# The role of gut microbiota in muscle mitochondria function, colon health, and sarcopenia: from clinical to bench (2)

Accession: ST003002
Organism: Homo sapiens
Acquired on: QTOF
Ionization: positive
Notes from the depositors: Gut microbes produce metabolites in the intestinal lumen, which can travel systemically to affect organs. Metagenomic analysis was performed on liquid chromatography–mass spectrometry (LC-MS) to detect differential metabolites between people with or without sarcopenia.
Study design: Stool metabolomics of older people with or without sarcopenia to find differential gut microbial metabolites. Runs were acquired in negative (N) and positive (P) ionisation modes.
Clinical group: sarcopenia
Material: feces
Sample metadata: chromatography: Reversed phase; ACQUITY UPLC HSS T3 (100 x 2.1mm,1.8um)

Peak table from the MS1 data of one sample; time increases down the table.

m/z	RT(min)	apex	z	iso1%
53.020	3.74	3.5e2	-	-
622.363	3.74	8.0e2	-	-
627.318	3.74	6.3e2	-	-
338.967	3.74	5.5e2	-	-
139.075	3.74	3.0e2	-	-
337.174	3.75	1.0e3	1	24
470.260	3.75	4.1e2	-	-
505.239	3.75	4.0e2	-	-
131.950	3.75	3.1e2	-	-
326.196	3.76	1.2e3	-	-
169.123	3.76	3.6e2	-	-
80.948	3.76	2.6e2	-	-
223.132	3.77	1.1e3	-	-
207.138	3.77	2.5e2	-	-
95.049	3.78	6.0e2	-	-
111.080	3.78	3.1e2	-	-
363.177	3.78	2.5e2	-	-
221.116	3.79	1.0e3	-	-
251.175	3.79	6.4e2	-	-
258.179	3.79	6.3e2	-	-
95.085	3.79	5.8e2	-	-
93.070	3.79	4.9e2	-	-
304.175	3.79	4.1e2	-	-
126.022	3.79	2.5e2	-	-
197.117	3.79	9.7e2	-	-
225.148	3.79	7.1e2	-	-
223.094	3.79	6.7e2	-	-
263.126	3.79	5.1e2	-	-
205.122	3.79	4.7e2	-	-
191.107	3.79	4.3e2	-	-
100.076	3.79	4.2e2	-	-
311.146	3.79	3.9e2	-	-
195.102	3.79	3.0e2	-	-
239.126	3.80	1.2e3	-	-
183.101	3.80	1.2e3	-	-
113.060	3.80	6.4e2	-	-
228.124	3.80	5.4e2	-	-
149.096	3.80	4.6e2	-	-
107.049	3.80	3.6e2	-	-
70.981	3.80	3.1e2	-	-
